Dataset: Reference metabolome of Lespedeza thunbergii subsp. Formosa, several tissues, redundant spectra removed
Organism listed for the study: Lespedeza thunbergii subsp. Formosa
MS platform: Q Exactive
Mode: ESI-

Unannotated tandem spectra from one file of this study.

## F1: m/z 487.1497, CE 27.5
mz 96.959 intens 1.00
mz 59.013 intens 0.09
mz 71.013 intens 0.06
mz 61.987 intens 0.05
mz 89.023 intens 0.05
mz 293.089 intens 0.05

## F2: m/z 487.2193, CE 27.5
mz 59.013 intens 1.00
mz 367.177 intens 0.23
mz 98.024 intens 0.21
mz 99.019 intens 0.16
mz 71.013 intens 0.14
mz 153.091 intens 0.14
mz 98.955 intens 0.12
mz 96.959 intens 0.11
mz 427.198 intens 0.10
mz 113.024 intens 0.10
mz 205.123 intens 0.08
mz 101.023 intens 0.08
mz 152.084 intens 0.06
mz 89.023 intens 0.06
mz 85.028 intens 0.05
mz 164.047 intens 0.05
mz 149.024 intens 0.05
mz 223.061 intens 0.05

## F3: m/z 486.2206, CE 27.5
mz 61.987 intens 1.00
mz 59.013 intens 0.14

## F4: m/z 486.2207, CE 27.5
mz 61.987 intens 1.00
mz 96.959 intens 0.54
mz 59.013 intens 0.08
mz 71.013 intens 0.05
mz 89.023 intens 0.04

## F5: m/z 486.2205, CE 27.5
mz 61.987 intens 1.00
mz 59.013 intens 0.06

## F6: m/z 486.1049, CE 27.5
mz 61.987 intens 1.00
mz 59.013 intens 0.06

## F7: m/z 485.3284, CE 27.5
mz 485.329 intens 1.00
mz 233.155 intens 0.08
mz 441.343 intens 0.03
mz 59.013 intens 0.02
mz 253.181 intens 0.01
mz 251.166 intens 0.01
mz 425.306 intens 0.01
mz 234.159 intens 0.01
mz 291.234 intens 0.01
mz 423.330 intens 0.01
mz 83.049 intens 0.01
mz 277.217 intens 0.01
mz 442.342 intens 0.01
mz 467.314 intens 0.01
mz 71.049 intens 0.01
mz 205.160 intens 0.01
mz 235.169 intens 0.01
mz 285.184 intens 0.01

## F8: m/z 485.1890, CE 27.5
mz 89.023 intens 1.00
mz 59.013 intens 0.92
mz 71.013 intens 0.88
mz 149.045 intens 0.66
mz 91.003 intens 0.60
mz 101.024 intens 0.56
mz 72.992 intens 0.38
mz 131.034 intens 0.36
mz 425.207 intens 0.35
mz 61.987 intens 0.30
mz 113.023 intens 0.23
mz 85.028 intens 0.22
mz 191.056 intens 0.20
mz 73.028 intens 0.15
mz 75.008 intens 0.14
mz 99.008 intens 0.12
mz 119.034 intens 0.10
mz 113.060 intens 0.10

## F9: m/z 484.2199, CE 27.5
mz 98.024 intens 1.00
mz 96.959 intens 0.42
mz 59.013 intens 0.23
mz 68.013 intens 0.15
mz 89.023 intens 0.14
mz 71.013 intens 0.12
mz 101.023 intens 0.07
mz 179.056 intens 0.07
mz 119.034 intens 0.06
mz 99.019 intens 0.05
mz 113.024 intens 0.05
mz 98.955 intens 0.05
mz 110.024 intens 0.04

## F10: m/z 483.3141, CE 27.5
mz 483.313 intens 1.00
mz 233.155 intens 0.10
mz 78.958 intens 0.02
mz 152.995 intens 0.02
mz 245.044 intens 0.02
mz 247.048 intens 0.01
mz 251.166 intens 0.01
mz 59.013 intens 0.01
mz 246.048 intens 0.01
mz 421.310 intens 0.01
mz 423.294 intens 0.01
mz 439.323 intens 0.01
mz 97.065 intens 0.01
mz 255.224 intens 0.01
mz 395.332 intens 0.01
mz 361.895 intens 0.01
mz 50.984 intens 0.01
mz 217.962 intens 0.01

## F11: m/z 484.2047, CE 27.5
mz 61.987 intens 1.00

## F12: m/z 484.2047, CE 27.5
mz 61.987 intens 1.00
